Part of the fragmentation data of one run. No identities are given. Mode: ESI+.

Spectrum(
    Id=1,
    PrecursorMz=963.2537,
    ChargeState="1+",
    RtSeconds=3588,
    mass_to_charge=[945.9098,945.0427,918.8711,905.7092,900.0073,892.0192,884.9399,819.1282,782.7090,779.7821,757.8809,740.2218,703.7272,689.6034,679.3993,677.5526,672.6932,650.6045,608.8409,604.4417,454.0781,309.1037],
    relInt=[990,999,324,564,773,579,448,232,409,442,295,245,319,403,525,272,309,425,282,394,357,306]
)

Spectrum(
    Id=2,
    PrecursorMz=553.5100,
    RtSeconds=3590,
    mass_to_charge=[241.2231,240.2527,239.2464,222.2195,221.2202,165.1565,151.1167,138.1365,137.1585,125.1148,124.0900,123.1044],
    relInt=[126,919,999,110,101,53,60,62,105,54,63,129]
)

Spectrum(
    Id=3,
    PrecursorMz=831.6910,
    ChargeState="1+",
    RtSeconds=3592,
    mass_to_charge=[813.6888,772.5333,447.3223,446.3305,386.2383,385.2401,183.9833],
    relInt=[188,69,344,390,81,80,999]
)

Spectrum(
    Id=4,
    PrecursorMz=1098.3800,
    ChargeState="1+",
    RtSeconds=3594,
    mass_to_charge=[1081.9081,1081.0795,1080.0016,1064.6119,1054.9100,1039.6216,1038.9452,891.3151,861.0713,843.7802,826.9913,798.8478,789.2510,787.6062,784.7120,772.3087,771.0907,725.7745,697.5932,671.7874,629.3861,489.1164],
    relInt=[198,812,999,152,336,153,252,207,298,168,211,158,329,174,165,269,193,225,211,152,174,157]
)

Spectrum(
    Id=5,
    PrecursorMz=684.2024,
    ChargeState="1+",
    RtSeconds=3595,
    mass_to_charge=[475.0038,429.0890,418.9959,400.9854,359.0289,355.0702,341.0183,299.0621,285.0099,281.0513,239.0950,225.0430,223.0634,221.0845,167.0555,149.0450],
    relInt=[60,337,73,124,999,622,690,172,232,133,188,307,60,369,65,314]
)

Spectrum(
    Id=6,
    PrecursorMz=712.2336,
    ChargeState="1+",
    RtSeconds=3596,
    mass_to_charge=[294.3157,266.2844],
    relInt=[436,999]
)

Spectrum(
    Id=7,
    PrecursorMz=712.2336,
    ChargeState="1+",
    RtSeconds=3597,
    mass_to_charge=[695.2526,694.5417,693.6898,667.4344,666.7975,653.5531,613.5675,593.1589,577.3395,537.4231,503.1812,439.4021,429.0887,371.1154,355.1955,341.0335,294.2446,281.0086,267.0934,266.2352],
    relInt=[208,167,81,101,102,48,56,387,43,40,119,109,447,51,76,47,497,60,73,999]
)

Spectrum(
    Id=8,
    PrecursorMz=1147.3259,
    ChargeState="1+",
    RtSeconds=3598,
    mass_to_charge=[1130.2673,1113.2646,1112.4559,762.6847,579.2380,505.1687,504.2009,503.2228,446.1990,431.1061,430.3378,429.0708,415.1452,371.2379,357.1063,356.1401,355.0698,341.0584,282.9707,282.0388,281.0721,266.9592],
    relInt=[94,999,316,65,82,112,98,142,66,185,107,393,48,92,143,137,237,215,79,57,172,61]
)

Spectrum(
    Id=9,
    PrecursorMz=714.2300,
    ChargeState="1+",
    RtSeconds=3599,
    mass_to_charge=[696.8475,696.0015,671.6969,655.5193,595.2088,594.2588,573.6622,560.8347,552.4685,431.0212,430.0716,429.1432,373.1085,371.1039,311.1488,309.3228,295.3227,294.2000,283.1685,281.0917,267.3163,266.2979],
    relInt=[793,237,462,619,466,231,272,207,216,822,653,599,226,236,227,368,999,940,543,293,268,269]
)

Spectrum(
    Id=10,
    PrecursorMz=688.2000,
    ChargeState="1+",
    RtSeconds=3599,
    mass_to_charge=[433.0859,431.0868,363.0237,362.0264,361.0262,360.0289,359.0591,359.0362,358.0687,357.0674,356.0698,345.0142,344.0157,343.0155,342.0189,287.0066,227.0392,225.0433,223.0806,221.0840,151.0417,149.0449],
    relInt=[245,258,463,434,999,380,305,309,253,597,249,308,239,723,246,227,260,296,285,320,235,439]
)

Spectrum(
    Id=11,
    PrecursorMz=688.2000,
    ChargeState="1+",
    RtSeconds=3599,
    mass_to_charge=[671.6480,670.9745,433.1208,432.1363,431.1481,430.1411,429.1669,359.0842,358.0779,357.0869,356.1144,355.1132,345.0939,344.0446,343.0510,342.1280,341.1453],
    relInt=[75,48,826,584,999,206,140,83,78,201,76,53,57,60,157,78,49]
)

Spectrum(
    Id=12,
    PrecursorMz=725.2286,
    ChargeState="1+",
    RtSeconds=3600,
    mass_to_charge=[707.5598,706.5038,682.4968,681.5244,680.5663,666.5188,627.5153,624.5829,602.4958,601.5542,600.8002,579.5566,386.2700,365.2637,364.2155,362.2648,361.3406],
    relInt=[187,104,259,363,137,259,193,72,54,999,243,88,42,402,541,145,143]
)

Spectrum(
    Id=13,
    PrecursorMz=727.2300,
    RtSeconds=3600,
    mass_to_charge=[710.5590,709.5914,708.6388,684.4755,683.5734,682.6721,668.6747,667.5714,653.5984,629.6362,628.5914,603.5640,602.5509,601.5789,586.6589,452.0241,430.2230,415.3321,414.3267,365.2710,364.4254,164.0912],
    relInt=[64,198,77,458,999,175,201,98,50,233,65,246,362,93,112,50,57,59,99,161,341,57]
)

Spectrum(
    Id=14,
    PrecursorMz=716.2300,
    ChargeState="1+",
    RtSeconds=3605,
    mass_to_charge=[699.5912,698.5010,657.5648,653.7153,635.3752,609.3691,603.5131,575.5524,461.1838,431.3323,429.1884,417.5068,392.4581,378.3314,364.3445,357.1127,353.4143,339.4061,310.3300,309.3196,267.2992,184.1021],
    relInt=[128,937,88,164,115,264,89,393,87,170,107,117,93,999,371,208,121,412,144,158,132,538]
)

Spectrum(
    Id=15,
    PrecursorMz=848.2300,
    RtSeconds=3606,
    mass_to_charge=[707.6677,519.2192,459.2549,445.1567,429.1415,385.1401,371.0971,355.1018,341.0372,311.0832,237.9126,237.0443,207.0382,184.0314],
    relInt=[94,53,77,86,50,64,117,126,47,136,44,999,90,42]
)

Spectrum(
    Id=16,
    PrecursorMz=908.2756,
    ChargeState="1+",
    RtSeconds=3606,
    mass_to_charge=[796.4169,750.5077,359.0274,355.0695,341.0179,327.3315,324.9888,305.9810,303.9841,299.0617,285.0095,281.0511,268.9799,266.9991,237.0792,225.0426,223.0646,221.0851,184.0731,152.9032,149.0450,104.1072],
    relInt=[59,61,520,552,409,60,88,293,170,433,999,443,59,182,84,311,151,143,339,60,403,159]
)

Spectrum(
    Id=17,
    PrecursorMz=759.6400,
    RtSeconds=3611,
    mass_to_charge=[741.7271,661.5714,184.0251],
    relInt=[168,73,999]
)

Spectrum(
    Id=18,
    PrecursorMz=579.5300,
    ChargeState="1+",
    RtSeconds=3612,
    mass_to_charge=[505.5894,323.3555,322.3300,321.3335,315.2792,314.2817,313.3704,267.2316,266.2429,265.2799,249.2283,248.2045,247.2587,241.1942,240.2089,239.2332,165.2056,151.0459,149.0975,138.1474,136.1408,135.0728],
    relInt=[126,111,237,115,166,236,181,432,999,792,85,284,217,177,525,421,76,78,101,74,74,123]
)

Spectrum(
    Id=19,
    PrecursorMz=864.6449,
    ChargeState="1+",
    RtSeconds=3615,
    mass_to_charge=[846.7428,679.6154,183.9778],
    relInt=[51,113,999]
)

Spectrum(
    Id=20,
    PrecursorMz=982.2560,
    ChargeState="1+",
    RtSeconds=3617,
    mass_to_charge=[667.0706,521.1880,519.1447,503.1357,445.1199,433.2807,429.1665,415.0136,371.0605,355.9263,355.0292,341.0009,324.9951,297.1703,280.9942,266.9540,264.9807,250.9752,249.0632],
    relInt=[47,45,233,177,880,113,505,56,953,54,999,538,109,70,557,225,72,77,54]
)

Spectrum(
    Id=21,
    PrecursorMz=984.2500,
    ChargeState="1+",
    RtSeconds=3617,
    mass_to_charge=[520.3345,503.2287,447.1937,446.1860,445.0990,431.1245,430.1190,429.1581,373.2075,372.0619,371.0936,357.1294,356.1312,355.0425,343.1098,341.9954,341.0143,325.0626,283.0791,282.0907,281.0129,267.1332],
    relInt=[233,299,319,294,727,264,215,507,377,267,999,271,485,654,201,163,479,185,214,165,478,196]
)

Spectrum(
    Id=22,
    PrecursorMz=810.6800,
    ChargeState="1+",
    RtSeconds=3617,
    mass_to_charge=[751.5247,627.5311,605.5502,264.2687,184.0733,146.9819],
    relInt=[101,399,245,48,999,529]
)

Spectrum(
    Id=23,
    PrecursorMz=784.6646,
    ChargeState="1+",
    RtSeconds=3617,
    mass_to_charge=[601.5142,579.5339,184.0732,146.9818,125.0000,109.1011,95.0856],
    relInt=[76,215,999,922,61,43,88]
)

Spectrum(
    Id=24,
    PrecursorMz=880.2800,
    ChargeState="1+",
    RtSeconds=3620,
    mass_to_charge=[311.0981,239.0758,238.0797,237.0792,163.0604],
    relInt=[62,229,253,999,49]
)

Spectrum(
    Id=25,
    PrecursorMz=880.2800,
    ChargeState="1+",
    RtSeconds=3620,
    mass_to_charge=[831.2717,830.6176,829.7788,237.0846],
    relInt=[999,103,41,127]
)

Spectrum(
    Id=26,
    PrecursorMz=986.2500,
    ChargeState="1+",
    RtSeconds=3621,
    mass_to_charge=[448.1622,447.2151,446.2165,445.1206,431.1568,430.1986,429.1933,374.2632,373.1491,372.1127,371.2113,358.1372,357.0922,356.1438,355.1365,343.0631,342.1053,341.0867,283.0212,282.0549,281.0802,267.1074],
    relInt=[360,871,607,532,700,408,430,478,999,617,783,388,974,630,667,495,362,510,765,525,648,474]
)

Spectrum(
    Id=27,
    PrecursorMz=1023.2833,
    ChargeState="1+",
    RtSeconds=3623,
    mass_to_charge=[1005.9796,1004.6466,993.1289,978.8184,947.8700,935.6296,859.7144,839.5892,831.9535,821.9658,737.1036,729.5862,728.5438,663.5750,651.1151,630.8413,538.2201,503.3744,418.4054,370.1980,347.3381,341.3477],
    relInt=[999,377,274,369,205,545,176,256,368,189,678,245,226,130,324,127,272,226,169,150,279,411]
)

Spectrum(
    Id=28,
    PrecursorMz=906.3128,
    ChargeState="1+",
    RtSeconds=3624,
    mass_to_charge=[888.7408,887.6884,870.7916,846.7703,829.2025,727.2155,577.1771,429.1260,355.1124,341.0306,237.0301],
    relInt=[66,53,64,67,999,62,96,235,103,84,90]
)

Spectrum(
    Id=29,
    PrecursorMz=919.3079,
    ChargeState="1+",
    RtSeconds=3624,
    mass_to_charge=[901.4247,883.6121,872.9448,861.8928,859.7224,837.8882,832.5306,806.6251,805.5585,756.6870,696.0519,588.5414,587.6425,576.6193,575.7068,560.5629,559.6019,515.4500,461.4313,267.9492,267.0053,213.1015],
    relInt=[999,861,254,688,999,460,535,429,265,358,326,418,322,293,452,412,709,308,534,276,250,252]
)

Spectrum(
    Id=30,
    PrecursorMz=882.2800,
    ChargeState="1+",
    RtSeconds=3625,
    mass_to_charge=[311.0981,240.0769,239.0759,238.0796,237.0792,163.0603],
    relInt=[55,115,540,461,999,54]
)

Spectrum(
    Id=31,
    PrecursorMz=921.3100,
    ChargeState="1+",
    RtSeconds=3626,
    mass_to_charge=[904.3064,903.5825,863.5681,861.5007,836.7219,826.6359,810.6648,789.5865,788.7745,785.6401,737.6365,727.9474,712.7393,524.4285,457.1205,315.1967,305.9101],
    relInt=[380,442,325,576,691,105,999,334,433,175,254,222,200,320,103,42,435]
)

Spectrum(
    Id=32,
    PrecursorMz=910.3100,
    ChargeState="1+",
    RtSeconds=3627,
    mass_to_charge=[892.7734,891.7837,851.5981,850.6686,833.3701,815.4414,808.6533,789.4224,650.7131,649.6498,626.4587,599.6058,564.8376,521.1996,504.4122,446.0888,430.1345,373.1117,357.1658,311.2527,306.0809,283.1066],
    relInt=[336,134,126,359,895,102,270,94,756,999,152,104,117,97,141,115,210,128,210,107,649,487]
)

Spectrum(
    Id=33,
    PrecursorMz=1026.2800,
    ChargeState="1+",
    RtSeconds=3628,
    mass_to_charge=[1009.0225,1007.9855,994.5692,985.4891,924.4640,912.1022,905.8422,886.7570,747.7931,683.0109,637.2776,502.5826,447.6529,429.2692,403.4603,383.1067,355.1249,341.0713,281.1710,265.0275],
    relInt=[999,519,49,149,152,186,141,193,230,53,72,88,94,451,86,121,53,354,175,137]
)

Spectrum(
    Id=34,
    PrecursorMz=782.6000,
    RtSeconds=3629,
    mass_to_charge=[764.6425,723.5652,642.2537,641.6276,422.3406,421.3488,420.3527,394.3160,393.3197,392.3167,390.3247],
    relInt=[59,107,46,999,63,115,73,43,94,70,49]
)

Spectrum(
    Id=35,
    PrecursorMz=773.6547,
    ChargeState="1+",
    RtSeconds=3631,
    mass_to_charge=[755.6801,632.6136,183.9987],
    relInt=[152,159,999]
)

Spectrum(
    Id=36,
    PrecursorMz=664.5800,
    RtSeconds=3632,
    mass_to_charge=[647.5838,646.6561,629.6035,608.4346,607.5042,552.4584,362.2737,343.2974,342.2759,341.2687,311.2907,288.1860,287.1947],
    relInt=[999,124,230,603,72,75,62,259,431,217,40,62,42]
)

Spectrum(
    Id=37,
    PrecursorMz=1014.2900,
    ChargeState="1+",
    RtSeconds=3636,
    mass_to_charge=[996.9995,996.0109,965.3444,956.2235,954.1349,505.1537,504.2905,448.2346,447.2449,446.2742,445.1714,429.0417,372.1786,357.1024,356.2997,355.2617,343.0484,341.0212,283.0782,282.1094,281.1234,269.0483],
    relInt=[402,999,632,413,330,239,247,297,341,254,253,358,326,457,371,403,296,276,405,263,427,359]
)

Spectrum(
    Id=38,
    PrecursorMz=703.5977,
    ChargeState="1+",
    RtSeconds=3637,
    mass_to_charge=[340.2929,339.2896,184.0732],
    relInt=[178,138,999]
)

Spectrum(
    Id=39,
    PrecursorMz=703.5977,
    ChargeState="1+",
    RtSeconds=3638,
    mass_to_charge=[686.6422,685.5916,643.6978,605.5557,391.2923,390.2827,366.2320,365.2641,364.2809,340.2946,339.3238,313.3202,184.0128],
    relInt=[64,610,48,45,129,169,42,930,999,307,195,41,675]
)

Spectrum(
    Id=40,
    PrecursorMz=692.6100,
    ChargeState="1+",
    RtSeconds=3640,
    mass_to_charge=[656.1065,596.8698,417.3633,406.6700,353.3226,341.3046,309.2798,288.7907,213.8525,188.7972,184.0733,124.9038,100.1129],
    relInt=[50,46,47,50,51,60,110,41,44,47,999,45,57]
)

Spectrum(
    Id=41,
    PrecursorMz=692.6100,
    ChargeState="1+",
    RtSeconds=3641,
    mass_to_charge=[675.6353,674.5853,673.7100,657.5527,647.6130,646.7881,632.5992,629.6354,574.5402,551.5441,549.5865,546.5844,409.3551,383.3291,376.3167,363.4352,353.3065,343.2849,342.3854,341.3694,309.2798,184.0120],
    relInt=[366,938,339,162,999,113,120,278,81,764,170,192,428,129,137,85,85,182,117,163,165,526]
)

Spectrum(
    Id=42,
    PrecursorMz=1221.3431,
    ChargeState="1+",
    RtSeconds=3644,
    mass_to_charge=[1205.3075,1187.2771,1180.0649,1163.9497,1161.5463,1083.0906,1060.7960,1050.1986,941.9332,932.7834,899.8488,883.8418,853.7692,837.6211,821.2522,512.2747,507.2847,505.2673,503.5829,431.0440,356.0549,341.1906],
    relInt=[154,999,190,151,90,139,241,113,190,259,155,267,132,131,92,128,100,100,552,231,185,105]
)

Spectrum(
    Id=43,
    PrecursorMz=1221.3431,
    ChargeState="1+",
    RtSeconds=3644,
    mass_to_charge=[1186.3864,1185.6986,1169.3490,1161.2501,1022.2734,1008.5906,989.9666,922.8356,880.4648,810.4822,775.8896,729.4116,659.3661,532.4010,430.1541,429.1232,415.0345,356.1657,355.1346,341.2411,281.0002,267.0406],
    relInt=[999,810,175,89,103,108,73,216,173,352,71,75,130,126,578,185,124,110,297,292,140,226]
)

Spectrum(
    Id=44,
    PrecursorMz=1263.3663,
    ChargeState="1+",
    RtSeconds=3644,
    mass_to_charge=[1246.2841,1229.9231,1183.2325,1178.0701,1170.7195,1026.2800,980.7208,976.8573,957.6813,956.9150,932.9268,921.1218,898.9587,864.9573,851.5035,839.6351,780.5698,769.4666,736.6071,633.5236,495.5960,264.1938],
    relInt=[306,279,335,370,214,246,170,263,434,999,184,173,169,167,645,210,196,546,199,210,192,146]
)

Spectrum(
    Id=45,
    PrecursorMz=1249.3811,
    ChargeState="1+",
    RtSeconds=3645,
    mass_to_charge=[1232.0737,1187.3702,1186.5564,505.2941,504.2525,503.0855,445.1406,431.1529,430.1055,429.0704,372.0796,371.1689,357.1038,356.1298,355.1205,343.0465,341.9944,341.0437,325.9770,324.9988,281.0434,266.9994],
    relInt=[111,864,135,119,491,500,134,388,428,999,137,198,440,216,903,98,107,361,105,166,464,110]
)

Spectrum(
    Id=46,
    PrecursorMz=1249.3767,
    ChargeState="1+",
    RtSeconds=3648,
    mass_to_charge=[1186.1073,1184.7450,1170.2429,1164.7324,839.3740,651.3493,519.3914,504.2026,503.2263,446.1160,445.0063,430.1693,429.1363,372.0466,371.1240,356.2040,355.1551,341.1106,324.9730,284.8832,282.1317,281.0410],
    relInt=[999,74,113,87,72,75,74,90,186,145,73,399,648,171,159,247,925,260,125,65,72,321]
)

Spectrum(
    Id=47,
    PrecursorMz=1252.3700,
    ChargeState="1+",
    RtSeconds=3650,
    mass_to_charge=[1189.3396,1188.3385,1187.6735,1177.8214,967.4150,518.9894,507.1172,506.1417,505.1095,504.1009,432.0794,431.0526,430.1772,429.1758,373.3032,358.0752,355.1101,342.1763,341.1031,281.9286,269.0300,251.9677],
    relInt=[999,583,317,146,83,133,154,110,360,198,560,433,578,407,107,172,741,261,290,118,91,82]
)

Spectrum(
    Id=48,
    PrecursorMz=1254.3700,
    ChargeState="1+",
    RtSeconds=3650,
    mass_to_charge=[1209.1713,1193.8116,1191.0100,969.4086,762.5610,643.4686,580.1785,509.2144,507.1095,506.1629,447.2423,433.1395,432.1020,431.1187,430.1887,357.0302,355.0816,344.1742,328.9954,326.0870,283.1136,281.2104],
    relInt=[350,474,341,228,261,205,283,186,190,145,290,204,999,495,690,608,412,212,157,215,309,781]
)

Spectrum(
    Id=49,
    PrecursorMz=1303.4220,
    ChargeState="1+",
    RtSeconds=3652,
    mass_to_charge=[1243.2803,1227.5051,1171.9330,1162.7897,1024.1056,996.9847,995.8092,955.9965,951.3040,897.0920,861.4341,857.3334,816.6344],
    relInt=[69,197,133,187,82,999,768,40,86,86,60,289,116]
)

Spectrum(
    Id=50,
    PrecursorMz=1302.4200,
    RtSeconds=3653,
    mass_to_charge=[1283.8821,1270.8755,1267.0718,1266.3801,1257.1423,1242.4386,1229.8409,1211.8529,1186.2966,1143.9663,1123.0481,1010.4576,995.7349,994.8719,918.8503,893.7784,875.9762,767.5651,755.8489,713.9194,671.4475,309.3420],
    relInt=[360,110,117,289,159,117,179,231,72,86,228,110,602,999,132,89,192,100,123,125,70,130]
)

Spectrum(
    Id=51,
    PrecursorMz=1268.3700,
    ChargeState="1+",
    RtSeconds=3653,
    mass_to_charge=[1252.2708,1250.1896,1238.4976,1236.3269,1225.5195,1224.8492,1224.1885,1222.0181,1209.1165,1208.0657,1197.8003,1126.8119,1080.2179,1046.1128,1034.0721,1014.0612,956.2211,947.5686,883.9587,633.5345,429.1081,355.0911],
    relInt=[709,999,182,361,326,519,204,222,681,261,220,225,324,181,392,182,570,204,332,393,777,194]
)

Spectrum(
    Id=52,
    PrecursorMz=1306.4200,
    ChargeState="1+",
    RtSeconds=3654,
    mass_to_charge=[1290.4183,1289.3402,1288.4250,1270.5249,1263.3757,1247.0568,1246.0247,1232.4840,1141.3688,1119.1414,1015.8324,1013.8848,998.7129,992.4941,982.8292,835.1677,810.5927],
    relInt=[595,105,867,845,399,190,330,491,789,580,623,738,999,304,273,338,465]
)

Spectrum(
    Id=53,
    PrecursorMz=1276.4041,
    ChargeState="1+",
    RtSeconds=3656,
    mass_to_charge=[1259.1956,1246.7545,1218.1597,1200.7229,1194.9230,1173.7701,1081.6537,1070.9714,1038.6565,986.9563,970.8419,970.1959,968.6381,917.2122,871.1990,825.7024,814.1027,788.2913,784.7030,782.6965,652.4767,555.4542],
    relInt=[999,199,127,112,154,97,96,173,161,176,274,210,188,163,125,108,123,90,98,139,87,92]
)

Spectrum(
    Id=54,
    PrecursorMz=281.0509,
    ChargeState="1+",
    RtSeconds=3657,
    mass_to_charge=[281.0513,266.9992,265.0198],
    relInt=[999,20,114]
)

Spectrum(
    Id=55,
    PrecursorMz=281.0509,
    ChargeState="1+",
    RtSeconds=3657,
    mass_to_charge=[264.1882,263.2284,262.2661,238.0912,235.2343,224.1379,223.2437,222.2358,221.1337,207.1068,205.2224,197.2015,169.1528,153.1015,151.1546,109.1263],
    relInt=[124,999,96,54,76,46,84,54,116,97,91,44,77,60,48,41]
)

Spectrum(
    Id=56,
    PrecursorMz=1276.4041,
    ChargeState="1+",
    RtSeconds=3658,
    mass_to_charge=[1258.3126,1245.1498,1240.5667,1233.1239,1223.4506,1217.9814,1217.1202,1216.2832,1212.2170,1157.1696,1108.5432,1036.6591,1011.9659,975.7349,970.0162,968.8451,837.0668,806.7574,784.6901,751.6909,686.5441,467.4925],
    relInt=[431,66,81,179,58,125,65,79,61,65,79,63,73,109,371,999,103,96,61,101,80,94]
)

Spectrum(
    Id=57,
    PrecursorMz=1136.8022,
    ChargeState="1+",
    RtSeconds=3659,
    mass_to_charge=[1119.8003,1118.8826,1105.6614,1101.3004,974.7413,956.8097,812.7522,810.4547,650.7505,632.7363],
    relInt=[107,999,48,95,190,140,77,55,52,380]
)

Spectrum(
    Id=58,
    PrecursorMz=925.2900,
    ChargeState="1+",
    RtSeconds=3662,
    mass_to_charge=[907.7148,906.8829,867.4131,865.6810,837.9744,785.6299,725.6064,577.3169,521.2574,448.1437,446.1614,430.2829,373.0732,372.0437,371.0165,358.0556,357.0539,356.1411,355.0675,341.9407,284.9896,250.9580],
    relInt=[999,955,163,955,196,942,140,190,165,204,397,250,252,334,545,262,441,244,507,269,196,341]
)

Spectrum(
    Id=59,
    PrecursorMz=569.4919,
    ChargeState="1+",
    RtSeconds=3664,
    mass_to_charge=[560.7068,552.4270,551.4520,527.4169,524.6089,513.3642,509.3855,506.5422,473.2900,311.2047,303.1948,285.1610,267.1983,257.2305,243.1454,229.0790,215.1156,197.1373,191.1338,187.0766,175.1924,161.0306],
    relInt=[58,130,999,53,73,92,66,68,62,79,103,871,778,60,80,66,279,61,112,84,72,80]
)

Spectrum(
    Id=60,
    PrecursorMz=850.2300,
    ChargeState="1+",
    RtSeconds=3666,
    mass_to_charge=[311.0984,239.0758,238.0796,237.0791],
    relInt=[49,214,250,999]
)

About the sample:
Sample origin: Mus musculus
Instrument: LTQ Orbitrap Velos
Study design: Mouse lungs were collected after infection with wild-type H7N9 influenza virus, mutant H7N9 viruses or mock inoculum. Lipidomics was measured at 1, 2, 4 and 7 days post infection to follow the host lipid response over time.
Preparation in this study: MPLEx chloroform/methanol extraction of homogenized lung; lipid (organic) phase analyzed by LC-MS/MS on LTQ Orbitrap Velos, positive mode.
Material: lung
Method: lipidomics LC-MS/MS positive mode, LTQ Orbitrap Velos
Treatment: mock infection (PBS)
Time: 4 days
Data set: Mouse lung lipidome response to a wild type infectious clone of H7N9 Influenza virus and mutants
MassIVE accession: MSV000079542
